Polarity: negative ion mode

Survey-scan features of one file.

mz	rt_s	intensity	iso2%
437.112	131	3.8e4	-
481.102	132	3.8e5	-
130.096	133	4.6e4	-
129.092	137	5.7e5	-
228.161	137	6.2e4	-
420.084	142	3.9e5	-
453.108	142	1.4e5	-
849.163	142	8.0e4	-
833.165	142	5.7e4	-
163.077	142	4.8e4	-
848.167	142	4.1e4	-
155.072	142	4.0e4	-
865.158	143	3.9e4	-
926.195	143	3.7e4	-
404.089	145	2.7e5	-
254.698	146	4.1e4	-
129.056	147	2.6e5	-
103.004	147	5.1e4	-
911.199	148	9.0e4	-
910.201	148	3.9e4	-
508.117	148	3.8e4	-
258.921	149	1.0e5	-
509.113	150	6.6e4	-
587.092	151	2.2e5	-
232.024	151	4.1e4	-
927.193	151	8.0e4	-
144.031	153	4.3e5	-
121.030	153	1.8e5	-
198.955	153	1.1e5	-
149.001	153	7.0e4	-
137.025	153	5.7e4	-
172.958	154	8.8e4	-
586.096	155	1.0e5	-
486.125	155	7.5e4	-
483.081	155	7.1e4	-
483.088	155	6.5e4	-
588.095	155	5.9e4	-
317.052	156	5.4e4	-
567.101	156	4.5e4	-
153.031	156	3.9e4	-
505.099	157	1.1e5	-
483.146	157	4.8e4	-
989.231	157	1.2e5	-
988.235	157	5.8e4	-
220.937	157	3.7e4	-
483.154	158	7.3e4	-
433.081	159	9.5e4	-
192.067	162	1.8e5	-
272.042	162	1.6e5	-
125.036	162	6.9e4	-
298.914	162	4.4e4	-
241.120	162	3.7e4	-
169.062	162	3.7e4	-
386.003	163	3.6e4	-
466.089	165	2.1e5	-
453.094	165	1.3e5	-
555.067	165	4.9e4	-
957.206	166	9.8e4	-
473.073	166	7.5e4	-
101.061	168	2.3e5	-
449.076	168	2.3e5	-
308.026	168	4.3e4	-
956.209	168	3.9e4	-
190.055	170	1.7e5	-
186.041	170	7.0e4	-
394.105	170	5.4e4	-
85.013	170	3.8e4	-
395.101	171	2.2e5	3
390.074	171	1.7e5	-
448.079	171	5.3e4	-
527.069	171	4.3e4	-
102.020	173	7.2e4	-
930.211	173	5.1e4	-
121.030	174	5.6e5	-
896.186	174	5.4e4	-
184.026	174	4.2e4	-
445.079	175	5.5e4	-
417.085	175	4.5e4	-
897.183	176	9.6e4	-
155.047	176	3.6e4	-
100.041	176	3.6e4	-
419.065	177	5.2e5	-
418.081	177	1.6e5	-
418.069	177	1.1e5	-
435.060	177	2.4e5	-
174.041	177	1.4e5	-
929.208	177	1.3e5	-
309.010	177	1.2e5	-
869.189	177	7.4e4	-
157.015	177	6.3e4	-
231.032	177	5.8e4	-
928.211	177	5.4e4	-
131.035	179	2.8e5	-
260.050	179	1.9e5	-
367.089	179	1.2e5	-
125.900	179	1.0e5	-
915.193	179	5.4e4	-
154.015	179	5.1e4	-
186.114	179	5.0e4	-
183.030	179	4.8e4	-
975.215	179	3.9e4	-
439.091	180	7.8e4	-
194.869	180	5.9e4	-
107.934	180	4.0e4	-
114.936	182	2.2e5	-
143.035	182	1.1e5	-
196.867	182	5.3e4	-
130.931	183	4.1e5	-
132.930	183	1.8e5	-
116.935	183	1.1e5	-
205.833	183	3.9e4	-
199.025	183	3.8e4	-
379.053	184	1.4e5	-
123.902	185	2.7e5	-
132.868	185	2.0e5	-
353.050	185	1.6e5	-
223.799	185	1.3e5	-
134.865	185	1.3e5	-
196.062	185	1.2e5	-
221.801	185	1.0e5	-
105.936	185	9.6e4	-
212.835	185	7.6e4	-
225.796	185	7.3e4	-
214.833	185	7.0e4	-
434.063	185	6.7e4	-
176.039	185	6.6e4	-
136.863	185	6.3e4	-
257.031	185	5.9e4	-
337.907	185	4.9e4	-
186.018	186	4.4e4	-
174.013	186	3.7e4	-
187.025	188	4.0e5	-
244.047	188	2.5e5	-
565.124	188	2.5e5	8
159.030	188	5.3e4	-
253.020	189	9.3e4	-
564.128	189	6.3e4	-
103.004	189	3.2e5	-
283.058	189	6.1e4	-
175.042	191	5.4e4	-
293.069	191	5.1e4	-
238.073	192	2.9e5	-
307.085	192	2.0e5	-
118.023	192	1.2e5	-
160.025	192	3.9e4	-
140.036	192	3.8e4	-
105.019	194	3.4e5	-
182.046	194	6.1e4	-
202.036	194	4.9e4	-
185.057	194	4.0e4	-
794.556	194	3.9e4	-
119.035	195	1.2e5	-
306.089	195	5.4e4	-
168.031	195	4.2e4	-
239.076	195	4.0e4	-
166.016	195	3.7e4	-
365.037	197	1.1e5	-
390.086	197	8.5e4	-
75.009	197	4.1e5	-
334.084	197	2.0e5	-
269.031	197	1.6e5	-
275.041	197	1.4e5	-
116.007	197	6.8e4	-
378.074	198	2.4e5	-
235.046	198	3.9e4	-
85.030	198	4.9e5	-
146.018	198	4.8e5	-
135.057	198	6.5e4	-
153.067	198	5.9e4	-
127.004	200	4.4e5	-
202.012	200	3.6e5	-
168.067	200	8.0e4	-
145.009	200	6.0e4	-
145.061	200	4.0e4	-
183.013	200	3.9e4	-
87.045	201	1.3e5	-
159.067	201	4.0e4	-
425.058	203	2.5e5	-
321.064	203	2.4e5	-
406.069	203	2.0e5	-
380.073	203	1.5e5	-
123.057	203	9.1e4	-
111.056	203	6.0e4	-
266.016	203	4.2e4	-
243.063	203	3.9e4	-
429.053	203	3.7e4	-
348.063	204	9.9e4	-
188.021	204	1.5e5	-
147.019	204	9.0e4	-
121.041	204	6.5e4	-
209.062	204	5.0e4	-
169.015	204	4.3e4	-
207.052	204	3.8e4	-
229.036	206	4.9e4	-
228.052	206	2.0e5	-
258.062	206	1.1e5	-
189.005	206	7.1e4	-
320.068	206	5.7e4	-
205.025	206	5.0e4	-
144.968	206	4.2e4	-
